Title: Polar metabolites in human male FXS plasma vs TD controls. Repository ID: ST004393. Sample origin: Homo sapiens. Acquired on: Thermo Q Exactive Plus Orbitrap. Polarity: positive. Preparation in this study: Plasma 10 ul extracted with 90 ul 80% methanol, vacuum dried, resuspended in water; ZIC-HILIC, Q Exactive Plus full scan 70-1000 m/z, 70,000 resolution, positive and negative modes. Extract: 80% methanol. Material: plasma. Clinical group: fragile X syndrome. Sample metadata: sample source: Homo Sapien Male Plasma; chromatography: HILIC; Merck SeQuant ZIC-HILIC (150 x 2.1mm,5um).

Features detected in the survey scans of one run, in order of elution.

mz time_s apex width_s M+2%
721.143 562 7.2e4 9 -
118.065 562 5.6e4 39 -
358.218 562 5.6e4 20 -
138.055 562 5.4e4 39 -
74.099 562 5.2e4 19 -
170.081 562 4.4e4 10 -
159.149 563 1.5e5 88 -
137.059 563 8.1e4 58 -
89.071 563 7.1e4 35 -
223.165 564 1.1e5 51 -
721.381 564 8.4e4 14 -
966.218 564 6.9e4 16 -
170.096 564 6.1e4 49 -
148.087 564 6.0e4 16 -
239.160 564 5.6e4 36 -
73.077 564 5.6e4 22 -
280.186 566 2.4e5 42 -
146.129 566 1.2e5 50 -
170.129 566 1.2e5 72 -
155.081 566 1.1e5 161 -
908.834 566 9.8e4 10 -
118.091 566 8.4e4 45 -
180.087 566 7.3e4 50 -
250.176 566 6.8e4 30 -
365.105 566 6.7e4 33 -
210.123 566 4.7e4 10 -
70.066 567 5.3e5 95 -
234.077 567 3.5e5 48 -
128.118 567 3.5e5 69 -
250.051 567 3.0e5 53 -
156.042 567 1.5e5 59 -
285.069 567 1.4e5 30 -
250.093 567 1.4e5 52 -
144.102 567 1.2e5 70 -
915.574 567 1.1e5 26 -
230.150 567 1.0e5 71 -
193.155 567 9.9e4 46 -
863.445 567 9.6e4 16 -
88.079 567 8.8e4 25 -
182.129 567 8.6e4 49 -
165.113 567 6.9e4 55 -
105.045 567 6.5e4 58 -
118.083 567 6.1e4 19 -
179.154 567 5.7e4 39 -
127.050 567 5.2e4 14 -
173.128 567 5.0e4 7 -
89.108 569 1.5e5 38 -
966.383 569 1.3e5 27 -
106.099 569 9.8e4 46 -
140.082 569 7.1e4 56 -
156.149 569 7.1e4 39 -
141.121 569 6.5e4 46 -
231.181 569 6.3e4 39 -
217.154 569 6.0e4 12 -
137.984 569 6.0e4 12 -
127.058 569 4.7e4 12 -
142.123 569 4.5e4 9 -
132.149 570 1.2e5 43 -
88.095 570 5.3e4 26 -
124.041 572 1.5e5 30 -
151.096 572 9.7e4 68 -
103.123 572 5.8e4 29 -
252.191 572 5.7e4 26 -
142.105 572 5.6e4 29 -
148.108 572 5.5e4 26 -
129.055 572 5.3e4 20 -
721.240 572 4.6e4 17 -
149.128 573 1.2e5 66 -
276.155 573 1.1e5 12 -
200.184 573 1.0e5 80 -
153.102 573 9.2e4 65 -
160.181 573 6.8e4 26 -
915.943 573 6.3e4 14 -
114.103 575 5.0e5 94 -
263.087 575 3.4e5 29 -
152.118 575 2.1e5 88 -
128.954 575 1.5e5 29 -
294.202 575 1.5e5 39 -
191.186 575 1.4e5 36 -
201.123 575 8.8e4 66 -
909.099 575 8.1e4 19 -
247.106 575 7.6e4 38 -
168.113 575 6.7e4 17 -
120.091 575 6.2e4 33 -
180.113 575 4.6e4 17 -
908.938 576 1.7e5 14 -
869.848 576 1.4e5 4 -
959.603 576 1.0e5 17 -
268.186 576 9.6e4 33 -
126.091 576 5.1e4 30 -
328.207 576 4.7e4 17 -
163.133 576 4.7e4 30 -
238.176 576 4.3e4 12 -
388.341 576 4.2e4 17 -
89.079 577 5.3e5 94 -
146.165 577 1.7e5 33 -
144.113 577 1.5e5 95 -
222.181 577 1.0e5 43 -
105.099 577 9.7e4 40 -
966.495 577 8.6e4 9 -
118.134 577 7.2e4 29 -
326.228 577 6.3e4 32 -
909.150 579 1.0e5 12 -
118.082 579 8.1e4 66 -
158.165 579 6.4e4 42 -
292.186 579 4.7e4 19 -
298.197 579 4.1e4 10 -
264.191 580 1.7e5 46 -
155.154 580 6.5e4 46 -
195.134 580 6.1e4 30 -
182.092 580 5.4e4 23 -
167.118 580 5.0e4 23 -
225.144 580 4.6e4 13 -
168.065 580 4.0e4 9 -
203.175 582 2.3e5 102 -
213.123 582 1.4e5 115 -
176.118 582 9.7e4 56 -
244.066 582 7.0e4 9 -
192.113 582 6.9e4 27 -
282.202 582 5.9e4 20 -
952.266 582 5.9e4 7 -
163.086 582 4.4e4 13 -
209.149 583 1.9e5 88 -
142.097 583 1.6e5 46 -
279.159 583 1.0e5 70 -
163.112 583 7.8e4 39 -
198.123 583 6.9e4 39 -
142.948 583 6.2e4 16 -
248.196 583 5.2e4 14 -
255.155 583 4.6e4 25 -
183.080 585 1.2e5 59 -
220.925 585 1.0e5 20 -
178.133 585 7.3e4 46 -
160.097 585 6.7e4 48 -
239.149 585 5.2e4 20 -
280.983 585 5.1e4 20 -
119.118 586 1.0e5 58 -
88.079 586 9.2e4 16 -
98.060 586 9.0e4 63 -
73.085 586 8.1e4 43 -
74.099 586 4.9e4 17 -
210.123 586 4.2e4 10 -
203.006 588 8.4e4 23 -
119.086 588 7.9e4 14 -
173.128 588 5.7e4 14 -
166.064 588 5.6e4 33 -
195.113 589 1.6e5 111 -
194.129 589 1.3e5 114 -
299.087 589 1.2e5 14 -
183.113 589 9.6e4 59 -
181.097 589 9.6e4 58 -
218.984 589 7.0e4 19 -
162.102 589 5.9e4 35 -
119.060 589 4.9e4 12 -
177.102 590 1.7e5 101 -
212.139 590 1.5e5 110 -
210.196 590 1.3e5 90 -
225.131 590 1.2e5 61 -
165.102 590 1.1e5 68 -
98.072 590 9.9e4 70 -
76.076 590 9.8e4 66 -
125.107 590 8.4e4 63 -
193.097 590 6.8e4 29 -
193.133 590 6.5e4 39 -
177.087 590 5.3e4 16 -
908.991 592 1.1e5 17 -
212.212 592 7.9e4 63 -
131.082 592 7.0e4 43 -
339.264 592 6.5e4 19 -
89.073 592 5.1e4 7 -
387.150 593 4.3e5 10 -
126.074 593 8.5e4 61 -
132.121 593 7.5e4 45 -
269.100 593 6.5e4 38 -
339.037 595 2.2e5 14 -
166.086 595 9.3e4 65 -
143.039 595 7.3e4 52 -
213.159 595 6.5e4 43 -
959.436 596 1.4e5 16 -
161.128 596 8.8e4 56 -
205.154 598 2.6e5 14 -
88.079 598 6.6e4 7 -
429.979 600 4.7e5 20 -
337.171 600 2.7e5 12 -
720.863 600 2.1e5 10 -
492.988 600 1.3e5 17 -
150.077 600 1.0e5 81 -
295.150 602 2.5e5 16 -
739.837 602 2.4e5 13 -
355.113 602 1.1e5 6 -
759.831 603 2.9e5 13 -
447.990 603 1.4e5 22 -
720.993 605 1.3e5 12 -
309.165 606 1.6e5 12 -
779.018 608 1.4e5 13 -
740.046 608 1.1e5 12 -
780.908 609 3.3e5 19 -
739.886 609 2.3e5 10 -
225.131 611 9.5e4 13 -
151.096 612 1.0e5 12 -
427.095 613 4.3e5 12 -
759.777 613 3.0e5 12 -
878.555 613 1.6e5 14 -
780.491 615 1.8e5 16 -
826.699 615 1.3e5 14 -
737.458 615 1.1e5 10 -
878.489 616 1.9e5 19 -
780.853 618 3.1e5 22 -
803.134 618 2.0e5 12 -
802.363 618 1.6e5 10 -
781.024 619 2.1e5 9 -
370.073 619 1.8e5 12 -
777.381 624 2.0e5 14 -
294.202 624 9.5e4 27 -
250.093 625 1.1e5 25 -
780.934 626 2.4e5 16 -
304.161 626 1.5e5 12 -
780.967 626 1.4e5 13 -
133.097 626 8.6e4 13 -
203.006 626 8.2e4 10 -
826.935 628 1.5e5 17 -
276.155 628 1.2e5 10 -
191.186 628 9.5e4 20 -
851.837 629 2.4e5 14 -
739.864 629 2.3e5 25 -
826.819 629 1.7e5 10 -
134.117 629 1.2e5 14 -
120.102 629 8.6e4 20 -
187.108 629 8.0e4 13 -
167.154 629 7.0e4 14 -
780.826 631 2.8e5 17 -
759.885 631 1.9e5 19 -
826.782 631 1.8e5 10 -
146.165 631 1.1e5 27 -
780.712 632 1.8e5 10 -
128.953 632 1.5e5 36 -
220.925 632 1.0e5 26 -
721.429 632 9.7e4 20 -
88.079 632 9.2e4 25 -
158.129 635 1.5e5 98 -
132.149 635 9.4e4 19 -
739.968 637 1.3e5 13 -
268.186 637 1.1e5 32 -
298.197 637 1.0e5 13 -
105.099 637 7.5e4 10 -
759.855 638 1.6e5 22 -
183.080 639 7.7e4 25 -
780.908 641 1.7e5 16 -
315.079 647 5.1e5 16 -
781.045 647 8.1e4 12 -
202.997 648 1.3e5 17 -
222.116 648 1.2e5 19 -
132.065 650 1.6e5 16 -
164.092 650 6.2e4 20 -
160.060 652 2.3e5 10 -
147.076 652 9.7e4 32 -
262.887 652 9.3e4 12 -
105.045 652 6.0e4 33 -
214.099 652 5.4e4 6 -
142.938 654 1.9e5 17 -
218.974 654 1.2e5 16 -
235.092 654 6.5e4 10 -
118.090 654 5.5e4 14 -
194.129 657 8.4e4 29 -
260.001 657 6.7e4 12 -
164.920 658 7.8e4 19 -
249.144 658 4.7e4 16 -
316.190 660 8.5e4 30 -
739.917 661 1.1e5 10 -
159.076 661 5.0e4 9 -
256.030 663 1.1e5 14 -
204.087 663 4.4e4 12 -
236.998 665 1.3e5 23 -
297.056 665 8.8e4 12 -
108.045 665 5.4e4 29 -
657.234 667 1.3e5 39 -
164.128 667 6.2e4 27 -
230.149 667 5.6e4 16 -
199.108 667 5.1e4 16 -
170.129 668 7.3e4 107 -
105.106 668 5.5e4 26 -
178.133 668 5.1e4 13 -
118.091 670 6.0e4 14 -
112.095 671 5.6e4 17 -
274.092 673 1.4e5 38 -
153.066 673 5.2e4 20 -
292.102 674 6.3e4 22 -
126.091 674 5.9e4 10 -
101.108 674 5.6e4 20 -
203.006 676 7.8e4 81 -
138.055 676 6.9e4 62 -
218.984 676 6.5e4 10 -
176.139 676 6.4e4 85 -
166.046 676 5.2e4 33 -
127.087 677 4.8e5 10 -
158.165 677 6.5e4 22 -
136.087 677 4.8e4 19 -
138.066 677 4.6e4 9 -
269.100 678 5.2e4 39 -
230.140 678 5.1e4 10 -
182.165 678 5.0e4 9 -
140.071 678 4.6e4 19 -
165.113 678 4.5e4 13 -
134.081 680 6.0e4 55 -
118.090 681 6.5e4 19 -
161.165 681 5.4e4 13 -
298.197 683 1.5e5 59 -
112.095 683 6.7e4 9 -
142.086 683 6.6e4 23 -
124.044 683 5.7e4 43 -
118.065 683 5.3e4 32 -
129.055 683 5.1e4 22 -
183.113 683 4.9e4 12 -
739.913 684 1.1e5 20 -
123.092 684 5.8e4 25 -
118.123 684 5.2e4 17 -
159.076 684 4.9e4 16 -
181.097 686 7.9e4 252 -
212.070 686 7.5e4 14 -
255.155 686 6.3e4 51 -
177.087 687 2.5e5 19 -
191.139 687 2.0e5 14 -
118.091 687 6.4e4 14 -
177.061 689 1.8e5 17 -
196.093 689 9.3e4 17 -
156.113 689 7.5e4 107 -
250.176 690 8.4e4 106 -
780.910 691 1.1e5 9 -
166.064 691 6.6e4 9 -
129.139 693 6.9e4 17 -
101.071 693 6.8e4 104 -
154.086 693 6.6e4 39 -
127.087 694 4.6e5 14 -
312.212 694 1.9e5 126 -
212.139 696 6.6e4 14 -
247.106 696 5.8e4 39 -
138.066 696 5.3e4 14 -
239.160 696 5.2e4 7 -
194.129 696 5.2e4 29 -
199.107 696 4.6e4 13 -
89.073 697 4.9e4 10 -
111.044 699 5.8e4 9 -
119.086 700 9.9e4 35 -
220.925 700 9.2e4 240 -
163.133 700 6.5e4 62 -
241.154 700 6.3e4 45 -
357.249 700 6.1e4 16 -
159.076 700 4.4e4 13 -
124.041 702 1.6e5 166 -
213.159 702 6.7e4 52 -
142.948 702 6.5e4 78 -
122.006 703 5.3e4 13 -
959.548 704 6.1e4 17 -
172.097 706 5.6e4 49 -
140.070 706 4.8e4 10 -
720.964 707 9.3e4 7 -
780.989 707 7.3e4 13 -
118.065 707 5.4e4 12 -
118.091 709 7.9e4 6 -
144.102 712 1.3e5 25 -
154.097 712 4.8e4 9 -
189.134 713 1.7e5 25 -
160.097 713 6.5e4 71 -
129.139 713 4.7e4 12 -
222.116 713 4.5e4 20 -
155.154 715 5.9e4 46 -
197.017 715 5.0e4 23 -
127.087 716 5.0e5 13 -
218.984 716 7.3e4 41 -
118.091 716 6.8e4 9 -
126.091 716 5.5e4 22 -
142.086 718 7.5e4 46 -
107.061 719 6.6e4 106 -
127.087 720 4.9e5 9 -
452.880 720 6.9e4 10 -
230.149 720 5.6e4 14 -
161.096 720 4.8e4 42 -
739.993 722 1.2e5 12 -
222.181 723 9.3e4 106 -
118.090 725 7.0e4 20 -
105.106 726 8.1e4 38 -
231.134 726 7.1e4 101 -
127.086 729 5.0e5 6 -
119.085 729 8.9e4 13 -
112.095 729 6.1e4 32 -
259.190 729 5.1e4 14 -
137.984 731 6.5e4 43 -
122.006 733 5.9e4 30 -
177.102 733 5.6e4 9 -
311.944 735 7.7e4 36 -
375.937 735 6.1e4 12 -
230.140 735 5.9e4 49 -
190.155 735 4.5e4 13 -
208.144 736 6.2e4 87 -
138.066 736 5.8e4 9 -
74.099 736 5.7e4 10 -
161.165 736 5.1e4 17 -
147.076 738 5.3e4 10 -
128.953 739 1.6e5 84 -
88.079 739 8.8e4 54 -
